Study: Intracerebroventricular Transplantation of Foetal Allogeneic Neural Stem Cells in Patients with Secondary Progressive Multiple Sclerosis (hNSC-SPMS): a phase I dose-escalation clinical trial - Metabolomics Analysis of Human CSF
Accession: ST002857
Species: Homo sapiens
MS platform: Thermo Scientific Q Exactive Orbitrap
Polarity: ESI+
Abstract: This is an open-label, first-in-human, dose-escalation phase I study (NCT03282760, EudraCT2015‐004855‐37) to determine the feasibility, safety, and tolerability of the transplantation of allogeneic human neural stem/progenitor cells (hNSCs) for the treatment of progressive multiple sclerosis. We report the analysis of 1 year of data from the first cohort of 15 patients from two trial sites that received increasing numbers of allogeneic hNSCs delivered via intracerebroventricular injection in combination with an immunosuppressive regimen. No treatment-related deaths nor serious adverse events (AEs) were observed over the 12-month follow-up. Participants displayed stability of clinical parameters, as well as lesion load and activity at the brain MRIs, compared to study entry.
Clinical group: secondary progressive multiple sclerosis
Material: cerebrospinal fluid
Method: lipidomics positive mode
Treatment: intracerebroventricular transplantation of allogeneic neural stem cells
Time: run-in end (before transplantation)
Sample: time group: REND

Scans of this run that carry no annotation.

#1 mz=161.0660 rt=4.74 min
118.9677 | 999; 105.0379 | 686
94.8965 | 670

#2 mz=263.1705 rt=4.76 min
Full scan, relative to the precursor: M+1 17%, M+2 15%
119.0192 | 999; 161.0659 | 881
179.0763 | 867; 137.0296 | 596
161.0398 | 138; 179.0527 | 103
101.0088 | 91; 203.1131 | 45
221.1243 | 36; 143.0561 | 30
178.0559 | 24; 132.1385 | 22
101.9503 | 22

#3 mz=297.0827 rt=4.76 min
283.0313 | 999; 91.0578 | 420
281.0510 | 411; 225.0433 | 374
256.2643 | 307; 266.9988 | 307
254.7708 | 207; 147.1293 | 206
177.0531 | 189; 82.0788 | 175

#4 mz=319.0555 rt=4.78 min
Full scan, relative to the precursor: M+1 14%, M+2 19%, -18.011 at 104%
294.9809 | 999; 276.9712 | 552
239.2402 | 457; 267.0179 | 456
156.8537 | 402; 177.0296 | 393
64.0701 | 360

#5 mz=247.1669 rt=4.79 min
124.0871 | 999; 205.9878 | 360
104.9928 | 286; 140.0041 | 221
182.0515 | 152; 121.9934 | 145
205.0044 | 123; 164.0404 | 122
163.0204 | 96; 121.0167 | 95
139.0268 | 78; 179.0834 | 62
189.1129 | 61

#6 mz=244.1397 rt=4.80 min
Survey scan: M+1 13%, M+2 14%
119.0192 | 999; 179.0763 | 751
161.0659 | 738; 137.0295 | 719
142.0349 | 600; 160.0455 | 281
101.0088 | 86; 184.0820 | 50
202.0931 | 33; 124.0248 | 21

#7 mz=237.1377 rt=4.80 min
152.9694 | 999; 193.0017 | 655
170.9803 | 551; 63.9468 | 346

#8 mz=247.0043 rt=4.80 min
124.0871 | 999; 104.9929 | 464
205.9881 | 220; 140.0039 | 94
205.0035 | 84; 163.0206 | 73
59.0425 | 47

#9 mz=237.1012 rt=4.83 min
72.8061 | 999; 125.9931 | 902
116.6811 | 895; 146.7970 | 866
82.7151 | 833; 82.8044 | 680

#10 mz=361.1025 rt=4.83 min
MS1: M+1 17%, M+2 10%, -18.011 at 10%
311.0327 | 999; 130.9220 | 835
319.6848 | 816; 224.2384 | 808
89.9769 | 749; 74.9515 | 672

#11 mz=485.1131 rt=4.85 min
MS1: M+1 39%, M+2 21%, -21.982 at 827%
485.1082 | 999; 232.2853 | 698
207.2254 | 620; 117.9441 | 585
458.2388 | 585; 105.1283 | 542
476.0099 | 533

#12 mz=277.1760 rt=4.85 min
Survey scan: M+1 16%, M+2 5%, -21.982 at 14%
277.1732 | 999; 174.1129 | 918
100.0763 | 752; 141.0909 | 633
229.8779 | 593; 180.8981 | 502
66.9519 | 472

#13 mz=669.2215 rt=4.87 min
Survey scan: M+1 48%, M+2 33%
59.0612 | 999; 235.0847 | 521
511.0174 | 491; 618.7599 | 470
60.0253 | 419; 175.1200 | 392
84.1080 | 350

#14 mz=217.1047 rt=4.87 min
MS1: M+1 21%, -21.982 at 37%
217.1049 | 999; 191.8368 | 113
57.0865 | 101; 67.0979 | 100
57.0442 | 97

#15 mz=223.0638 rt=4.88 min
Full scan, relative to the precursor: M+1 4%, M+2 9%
223.0638 | 999; 207.0319 | 201
202.9390 | 155; 63.0675 | 143
179.1458 | 132

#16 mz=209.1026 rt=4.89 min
167.0555 | 999; 135.0805 | 451
149.0236 | 235; 149.0452 | 101
209.1006 | 68; 169.0347 | 47
108.9964 | 30; 86.0942 | 30

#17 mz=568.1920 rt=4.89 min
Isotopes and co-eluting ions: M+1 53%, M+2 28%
151.7894 | 999; 295.5899 | 975
183.9592 | 970; 156.2327 | 903
176.7505 | 872; 137.0792 | 872
232.1186 | 858; 104.5516 | 840
57.1125 | 688; 66.6793 | 680
56.5852 | 674

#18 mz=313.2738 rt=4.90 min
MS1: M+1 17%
313.2702 | 999; 225.8065 | 930
177.6545 | 827; 144.6482 | 794
109.1011 | 786; 61.2355 | 688
57.6076 | 666; 52.3219 | 560

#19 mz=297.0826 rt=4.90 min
283.0309 | 999; 281.0520 | 266
91.0579 | 243; 256.2644 | 149
266.9987 | 134; 199.8916 | 101
240.7685 | 95; 225.8840 | 85
55.0229 | 75

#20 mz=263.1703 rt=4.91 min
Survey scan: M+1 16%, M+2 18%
161.0658 | 999; 119.0192 | 876
179.0761 | 646; 137.0296 | 470
104.9926 | 192; 247.8333 | 131
131.0961 | 124; 51.9292 | 98

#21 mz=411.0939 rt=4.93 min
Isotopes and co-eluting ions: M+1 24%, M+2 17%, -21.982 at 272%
301.6440 | 999; 142.5385 | 899
71.1750 | 852; 144.7011 | 848
68.6782 | 833; 76.1642 | 819
50.6876 | 805; 62.6854 | 745
57.8815 | 669

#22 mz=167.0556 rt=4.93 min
167.0556 | 999; 149.0234 | 663
144.0326 | 191; 131.1706 | 140
91.9670 | 129; 66.9548 | 125
70.9954 | 122

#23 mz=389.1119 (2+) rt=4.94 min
168.2540 | 999; 216.2284 | 907
279.8923 | 890; 257.5979 | 881
171.9086 | 865; 235.3891 | 845
56.4589 | 815; 115.7311 | 776
123.4245 | 760; 115.1054 | 742
265.6853 | 719; 137.6392 | 697
67.3522 | 696; 79.9092 | 689

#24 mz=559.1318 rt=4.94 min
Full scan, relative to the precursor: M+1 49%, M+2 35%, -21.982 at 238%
384.7197 | 999; 77.0929 | 868
129.1446 | 813; 197.8511 | 751
183.0305 | 715; 62.0854 | 663

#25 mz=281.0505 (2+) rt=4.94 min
299.0627 | 999; 283.0295 | 336
91.0574 | 196; 289.4267 | 186
97.9198 | 182; 83.6818 | 165
65.9481 | 164

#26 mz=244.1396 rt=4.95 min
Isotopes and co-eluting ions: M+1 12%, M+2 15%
119.0193 | 999; 179.0763 | 747
161.0661 | 643; 137.0296 | 569
142.0349 | 543; 160.0456 | 241
149.9737 | 79; 126.8695 | 73
118.0705 | 72; 55.0598 | 65

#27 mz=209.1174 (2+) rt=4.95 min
167.0555 | 999; 135.0806 | 379
149.0234 | 230; 149.0442 | 91
209.1176 | 78; 164.9106 | 42
191.4842 | 41; 100.9001 | 38
128.7070 | 38; 125.2863 | 37
120.2856 | 37; 139.4039 | 36
89.0606 | 34; 127.6391 | 34
73.0958 | 34; 122.4600 | 34
78.5013 | 34

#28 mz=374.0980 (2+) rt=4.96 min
91.0579 | 999; 93.0548 | 437
299.6425 | 418; 198.6681 | 396
323.5076 | 385; 380.8465 | 360
279.0969 | 348; 381.3447 | 338
100.9024 | 320; 127.6702 | 306
200.1141 | 289; 107.1699 | 286
54.0587 | 273; 55.9962 | 270
87.2722 | 269; 73.5178 | 269
65.7975 | 267; 57.6570 | 260

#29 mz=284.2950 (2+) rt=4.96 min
226.0435 | 999; 284.2945 | 760
224.0647 | 696; 228.7548 | 328
106.0346 | 311; 53.2387 | 305
91.9292 | 257; 72.0885 | 256
57.2078 | 252; 52.8801 | 214

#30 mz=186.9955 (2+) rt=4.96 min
104.9925 | 999; 145.0975 | 456
174.1314 | 208; 86.0971 | 199
99.8162 | 198; 82.9720 | 188
98.6460 | 184; 60.5256 | 184
60.4484 | 175; 55.6577 | 174
122.1458 | 174; 85.3588 | 173
52.4473 | 160; 60.2891 | 156

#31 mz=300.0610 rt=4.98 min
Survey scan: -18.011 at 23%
300.0627 | 999; 110.7167 | 539
282.3143 | 447; 105.3344 | 415
112.3695 | 411; 87.3822 | 381
204.7213 | 377; 52.6668 | 375
70.7606 | 364; 51.1847 | 332
60.8771 | 303

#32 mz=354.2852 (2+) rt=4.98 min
103.0759 | 999; 155.8053 | 442
343.4828 | 417; 276.5723 | 394
123.4131 | 367; 58.0236 | 360
154.5508 | 356; 198.8846 | 353
71.2600 | 331; 84.4633 | 328
62.7547 | 310

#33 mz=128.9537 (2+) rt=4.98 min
128.9537 | 999; 86.0972 | 302
62.9826 | 179; 86.0608 | 115
88.1125 | 55; 57.0348 | 33
148.6637 | 32; 61.4812 | 31
57.6034 | 30; 70.1564 | 29
58.0662 | 27

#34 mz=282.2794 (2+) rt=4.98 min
300.0613 | 999; 124.4303 | 437
103.5904 | 436; 95.8404 | 434
132.7158 | 431; 229.1756 | 428
284.9366 | 424; 89.1460 | 419
84.0300 | 410; 134.1040 | 409
69.2643 | 377; 58.4896 | 327

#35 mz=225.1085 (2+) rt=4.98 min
142.0350 | 999; 227.0410 | 650
119.0193 | 611; 160.0456 | 481
161.0660 | 438; 137.0295 | 405
179.0766 | 256; 207.1489 | 157
212.4247 | 108; 110.0273 | 105
196.6563 | 97; 139.1058 | 96
55.9840 | 86; 96.4379 | 85
70.2416 | 83; 69.2496 | 77

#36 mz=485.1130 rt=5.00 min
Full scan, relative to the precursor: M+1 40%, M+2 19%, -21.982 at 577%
485.1160 | 999; 383.9553 | 576
98.5834 | 518; 90.3339 | 508
218.5249 | 492; 104.5722 | 485
355.7363 | 469; 58.4205 | 431

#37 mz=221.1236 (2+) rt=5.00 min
131.5851 | 999; 78.0442 | 899
71.7861 | 893; 120.4129 | 876
51.7242 | 838; 60.8428 | 781
65.7078 | 767; 93.9886 | 761
